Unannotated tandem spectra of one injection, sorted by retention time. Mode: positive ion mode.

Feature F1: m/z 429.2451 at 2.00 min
mz <- c(116.071, 129.100, 197.090, 215.135, 217.118, 229.151, 356.182, 427.220, 427.254, 429.244)
intensity <- c(12, 9, 13, 16, 9, 10, 8, 15, 26, 100)

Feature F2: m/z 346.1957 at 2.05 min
mz <- c(86.097, 116.072, 201.122, 217.155, 227.169, 229.118, 270.179, 327.170, 335.670, 344.202)
intensity <- c(54, 43, 74, 35, 40, 100, 31, 27, 40, 81)

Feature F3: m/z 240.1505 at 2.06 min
mz <- c(86.091, 110.069, 129.103, 141.181, 177.006, 177.958, 195.964, 199.183, 221.117, 240.152)
intensity <- c(19, 25, 22, 15, 19, 14, 15, 16, 18, 100)

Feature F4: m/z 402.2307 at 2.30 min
mz <- c(86.099, 159.089, 185.137, 189.119, 215.139, 231.165, 244.135, 307.108, 400.201, 402.229)
intensity <- c(19, 26, 23, 19, 27, 18, 18, 18, 21, 100)

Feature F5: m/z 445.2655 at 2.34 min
mz <- c(126.048, 130.072, 217.117, 227.174, 229.116, 229.152, 400.143, 428.257, 443.202, 443.249)
intensity <- c(48, 48, 100, 54, 89, 61, 61, 60, 52, 51)

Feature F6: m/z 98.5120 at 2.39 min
mz <- c(79.019, 86.006, 87.006, 95.010, 96.011)
intensity <- c(34, 41, 81, 40, 100)

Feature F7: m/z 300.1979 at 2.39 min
mz <- c(86.095, 123.115, 143.093, 165.110, 193.134, 202.108, 216.123, 227.136, 250.156, 300.198)
intensity <- c(21, 28, 59, 31, 33, 46, 61, 21, 50, 100)

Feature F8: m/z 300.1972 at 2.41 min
mz <- c(86.097, 116.070, 143.091, 193.136, 202.105, 211.112, 216.122, 250.156, 254.152, 300.196)
intensity <- c(18, 12, 21, 22, 21, 16, 20, 19, 12, 100)

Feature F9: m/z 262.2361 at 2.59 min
mz <- c(102.036, 119.088, 120.081, 141.127, 144.080, 223.158, 244.081, 252.155, 260.072, 262.236)
intensity <- c(4, 3, 4, 4, 3, 3, 4, 3, 4, 100)

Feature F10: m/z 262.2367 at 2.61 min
mz <- c(81.068, 102.035, 116.073, 120.080, 131.005, 132.101, 178.062, 251.033, 260.144, 262.237)
intensity <- c(5, 7, 9, 5, 7, 6, 5, 5, 7, 100)

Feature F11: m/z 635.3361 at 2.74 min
mz <- c(211.098, 215.107, 217.117, 314.172, 315.174, 376.188, 427.250, 617.331, 633.295, 635.343)
intensity <- c(9, 10, 24, 100, 15, 10, 11, 10, 10, 64)

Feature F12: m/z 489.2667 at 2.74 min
mz <- c(86.096, 116.070, 120.080, 183.150, 211.142, 259.107, 372.195, 374.201, 487.254, 489.262)
intensity <- c(21, 26, 22, 26, 40, 22, 34, 24, 39, 100)

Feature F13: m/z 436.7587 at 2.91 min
mz <- c(116.070, 173.126, 183.113, 213.083, 215.136, 421.957, 428.260, 435.190, 435.226, 436.761)
intensity <- c(36, 100, 24, 25, 27, 24, 27, 37, 41, 36)

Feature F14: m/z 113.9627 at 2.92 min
mz <- c(90.948, 95.005, 100.941, 108.961, 113.963)
intensity <- c(56, 23, 19, 11, 100)

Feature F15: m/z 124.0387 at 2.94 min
mz <- c(123.054, 123.118, 124.038, 124.091)
intensity <- c(42, 5, 100, 10)

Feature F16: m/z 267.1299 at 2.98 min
mz <- c(100.078, 117.071, 164.123, 173.062, 182.051, 239.137, 240.137, 249.109, 263.036, 267.132)
intensity <- c(23, 9, 11, 11, 13, 100, 20, 35, 9, 43)

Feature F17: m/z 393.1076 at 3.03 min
mz <- c(177.107, 295.142, 313.151, 314.155, 337.651, 344.200, 355.200, 357.123, 391.185, 391.237)
intensity <- c(10, 25, 100, 18, 12, 9, 10, 11, 10, 11)

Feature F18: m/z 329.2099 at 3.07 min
mz <- c(116.073, 163.109, 169.096, 185.135, 225.162, 253.195, 283.209, 311.296, 313.177, 329.212)
intensity <- c(28, 32, 24, 24, 28, 32, 30, 30, 32, 100)

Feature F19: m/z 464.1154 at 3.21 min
mz <- c(218.047, 236.059, 254.071, 341.118, 359.126, 360.133, 377.137, 378.141, 441.100, 462.248)
intensity <- c(39, 28, 30, 27, 67, 16, 100, 15, 98, 14)

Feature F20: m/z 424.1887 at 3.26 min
mz <- c(124.074, 180.101, 181.104, 303.168, 304.170, 424.193)
intensity <- c(5, 73, 4, 100, 14, 6)

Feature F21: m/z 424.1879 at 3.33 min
mz <- c(116.069, 124.075, 180.101, 181.106, 303.166, 304.169, 327.128, 422.188, 422.235, 424.183)
intensity <- c(8, 17, 97, 13, 100, 10, 26, 11, 17, 80)

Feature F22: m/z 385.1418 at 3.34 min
mz <- c(116.067, 126.091, 180.100, 213.121, 260.123, 261.132, 289.208, 303.169, 372.117, 383.178)
intensity <- c(24, 19, 93, 19, 34, 17, 20, 100, 25, 22)

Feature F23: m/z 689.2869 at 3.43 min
mz <- c(229.156, 343.160, 344.170, 345.175, 464.219, 469.255, 492.067, 589.301, 687.269, 689.281)
intensity <- c(9, 29, 40, 23, 13, 19, 10, 12, 15, 100)

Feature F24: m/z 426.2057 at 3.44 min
mz <- c(86.097, 180.100, 181.105, 235.095, 305.185, 306.187, 371.144, 407.135, 424.186, 426.209)
intensity <- c(5, 100, 10, 5, 71, 11, 5, 6, 18, 5)

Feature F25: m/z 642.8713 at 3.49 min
mz <- c(86.094, 183.144, 211.147, 303.165, 313.153, 438.189, 537.278, 640.328, 641.311, 642.865)
intensity <- c(30, 21, 23, 22, 22, 22, 25, 26, 31, 100)

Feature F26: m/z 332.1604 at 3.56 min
mz <- c(143.083, 173.843, 236.127, 267.172, 313.192, 314.145, 315.194, 316.192, 317.205, 332.160)
intensity <- c(19, 17, 29, 22, 18, 28, 41, 20, 18, 100)

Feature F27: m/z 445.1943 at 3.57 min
mz <- c(174.093, 190.086, 232.098, 262.104, 290.101, 302.097, 320.111, 321.114, 322.124, 445.196)
intensity <- c(8, 7, 28, 6, 30, 6, 82, 35, 18, 100)

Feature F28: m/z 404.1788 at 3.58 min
mz <- c(202.121, 225.052, 229.153, 230.116, 244.136, 287.143, 289.118, 370.259, 402.201, 404.174)
intensity <- c(34, 24, 54, 26, 27, 26, 30, 23, 29, 100)

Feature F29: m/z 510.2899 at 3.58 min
mz <- c(86.097, 120.079, 129.100, 131.081, 159.078, 201.122, 213.119, 229.156, 508.614, 510.293)
intensity <- c(23, 35, 21, 17, 20, 15, 38, 24, 30, 100)

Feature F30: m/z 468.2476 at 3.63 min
mz <- c(211.120, 225.136, 271.141, 283.145, 285.159, 286.161, 343.167, 344.172, 345.172, 468.248)
intensity <- c(10, 4, 4, 4, 24, 5, 16, 100, 14, 89)

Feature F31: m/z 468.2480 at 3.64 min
mz <- c(211.124, 269.125, 270.132, 271.142, 285.159, 286.161, 343.162, 344.171, 345.175, 468.249)
intensity <- c(9, 6, 8, 11, 20, 11, 17, 93, 26, 100)

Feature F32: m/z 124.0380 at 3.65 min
mz <- c(109.944, 124.038)
intensity <- c(2, 100)

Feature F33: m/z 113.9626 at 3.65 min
mz <- c(90.948, 97.967, 102.946, 113.963)
intensity <- c(28, 9, 10, 100)

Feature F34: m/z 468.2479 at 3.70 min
mz <- c(211.121, 225.139, 270.132, 271.145, 284.148, 285.159, 343.164, 344.173, 345.176, 468.249)
intensity <- c(9, 7, 5, 8, 5, 24, 22, 91, 19, 100)

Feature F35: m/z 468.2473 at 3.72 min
mz <- c(211.121, 211.147, 270.133, 285.157, 286.163, 343.163, 344.172, 345.173, 371.257, 468.248)
intensity <- c(15, 6, 7, 26, 8, 17, 100, 28, 18, 88)

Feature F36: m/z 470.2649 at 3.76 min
mz <- c(166.088, 180.102, 271.137, 285.158, 343.167, 344.170, 345.180, 346.183, 468.248, 470.262)
intensity <- c(8, 10, 5, 8, 5, 36, 54, 19, 31, 100)

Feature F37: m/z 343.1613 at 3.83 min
mz <- c(86.094, 202.115, 230.118, 231.124, 299.092, 322.150, 325.196, 341.147, 341.201, 343.159)
intensity <- c(11, 11, 44, 7, 10, 8, 14, 9, 10, 100)

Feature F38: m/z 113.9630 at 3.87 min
mz <- c(90.946, 100.943, 108.955, 111.023, 113.961)
intensity <- c(13, 18, 6, 8, 100)

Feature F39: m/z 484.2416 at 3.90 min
mz <- c(159.113, 175.110, 269.123, 271.204, 299.138, 347.133, 359.158, 360.160, 481.307, 484.241)
intensity <- c(9, 8, 12, 7, 7, 9, 100, 32, 9, 61)

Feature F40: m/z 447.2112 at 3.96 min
mz <- c(144.078, 178.086, 209.158, 215.139, 271.202, 322.127, 373.113, 399.159, 445.126, 447.209)
intensity <- c(12, 13, 15, 12, 13, 100, 11, 11, 11, 67)

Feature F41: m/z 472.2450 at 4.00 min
mz <- c(180.101, 271.113, 303.170, 324.140, 347.160, 351.184, 411.182, 451.170, 470.309, 472.243)
intensity <- c(49, 22, 24, 19, 73, 33, 21, 42, 23, 100)

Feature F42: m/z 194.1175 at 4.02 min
mz <- c(111.043, 116.963, 120.082, 125.071, 128.062, 132.092, 134.974, 144.964, 174.057, 194.114)
intensity <- c(8, 7, 13, 9, 8, 13, 13, 8, 9, 100)

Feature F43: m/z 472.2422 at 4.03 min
mz <- c(168.064, 180.100, 181.102, 232.095, 303.169, 304.172, 347.157, 348.157, 451.164, 472.242)
intensity <- c(9, 100, 8, 3, 16, 7, 32, 8, 4, 59)

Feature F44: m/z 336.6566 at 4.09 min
mz <- c(110.060, 124.073, 125.082, 126.089, 289.218, 302.162, 317.202, 324.141, 325.149, 326.147)
intensity <- c(10, 15, 32, 15, 13, 29, 10, 100, 49, 18)

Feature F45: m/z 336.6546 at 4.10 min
mz <- c(124.074, 125.084, 126.092, 243.150, 302.162, 303.162, 315.145, 324.140, 325.146, 326.156)
intensity <- c(11, 43, 20, 11, 36, 14, 14, 99, 100, 31)

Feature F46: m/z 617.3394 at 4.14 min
mz <- c(223.146, 337.256, 483.361, 492.251, 501.366, 519.379, 520.383, 537.390, 615.317, 617.332)
intensity <- c(19, 22, 16, 14, 33, 100, 32, 48, 24, 52)

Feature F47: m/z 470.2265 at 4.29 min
mz <- c(183.115, 185.102, 225.156, 317.149, 345.142, 346.143, 371.260, 429.258, 467.273, 470.233)
intensity <- c(6, 6, 6, 8, 100, 27, 7, 13, 7, 30)

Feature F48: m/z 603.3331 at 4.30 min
mz <- c(183.146, 205.099, 211.142, 233.093, 274.191, 315.132, 330.146, 371.244, 443.225, 603.332)
intensity <- c(14, 20, 15, 9, 34, 17, 12, 43, 10, 100)

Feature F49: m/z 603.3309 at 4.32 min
mz <- c(144.078, 157.096, 183.148, 184.150, 205.098, 211.147, 274.189, 315.137, 371.238, 603.331)
intensity <- c(10, 11, 9, 7, 12, 11, 12, 17, 8, 100)

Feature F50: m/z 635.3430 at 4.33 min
mz <- c(299.141, 387.192, 388.189, 464.222, 465.228, 466.232, 510.261, 589.294, 590.307, 635.344)
intensity <- c(15, 100, 24, 23, 32, 16, 19, 51, 17, 74)

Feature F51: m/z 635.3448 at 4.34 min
mz <- c(180.098, 358.149, 387.191, 388.197, 464.213, 465.224, 510.261, 589.300, 632.315, 635.348)
intensity <- c(12, 32, 100, 27, 19, 23, 26, 27, 12, 54)

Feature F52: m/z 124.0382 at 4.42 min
mz <- c(99.944, 124.039)
intensity <- c(7, 100)

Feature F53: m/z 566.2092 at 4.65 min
mz <- c(409.203, 427.213, 428.219, 445.225, 446.229, 463.237, 525.180, 543.192, 544.196, 545.191)
intensity <- c(9, 36, 10, 53, 11, 12, 23, 100, 25, 9)

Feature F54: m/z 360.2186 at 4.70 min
mz <- c(202.215, 203.213, 224.169, 229.163, 237.182, 247.169, 343.196, 344.193, 358.366, 360.219)
intensity <- c(5, 4, 4, 4, 5, 8, 10, 5, 100, 32)

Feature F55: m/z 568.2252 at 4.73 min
mz <- c(393.210, 394.215, 411.218, 412.220, 429.230, 447.241, 527.199, 528.199, 545.208, 546.211)
intensity <- c(25, 11, 49, 12, 38, 22, 61, 13, 100, 29)

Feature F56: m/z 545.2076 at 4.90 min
mz <- c(183.156, 373.270, 409.177, 411.218, 411.268, 429.298, 430.299, 455.273, 527.205, 545.205)
intensity <- c(21, 34, 27, 43, 19, 100, 43, 20, 21, 41)

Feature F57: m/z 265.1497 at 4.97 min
mz <- c(81.066, 109.099, 148.115, 180.081, 224.124, 236.133, 241.129, 252.141, 254.151, 263.151)
intensity <- c(37, 47, 27, 34, 65, 42, 56, 40, 39, 100)

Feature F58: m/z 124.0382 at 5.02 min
mz <- c(112.030, 116.975, 124.037)
intensity <- c(4, 4, 100)

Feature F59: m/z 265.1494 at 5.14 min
mz <- c(196.109, 215.117, 224.126, 233.127, 241.130, 242.132, 251.136, 254.143, 263.150, 263.188)
intensity <- c(19, 39, 71, 100, 22, 40, 22, 64, 23, 24)

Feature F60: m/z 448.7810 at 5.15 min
mz <- c(355.262, 356.267, 373.268, 391.286, 410.255, 411.224, 419.266, 429.227, 437.271, 447.243)
intensity <- c(100, 40, 35, 38, 32, 34, 45, 52, 79, 88)

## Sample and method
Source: Mus musculus
MS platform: maXis
Antibiotics: none
Treatment: high-fat diet
Health: obese only
Time: 6 months
Material: feces
Method: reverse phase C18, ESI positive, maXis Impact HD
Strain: C57Bl/6
Genotype: wild type
Extract: ethanol-water (9:1)
Project: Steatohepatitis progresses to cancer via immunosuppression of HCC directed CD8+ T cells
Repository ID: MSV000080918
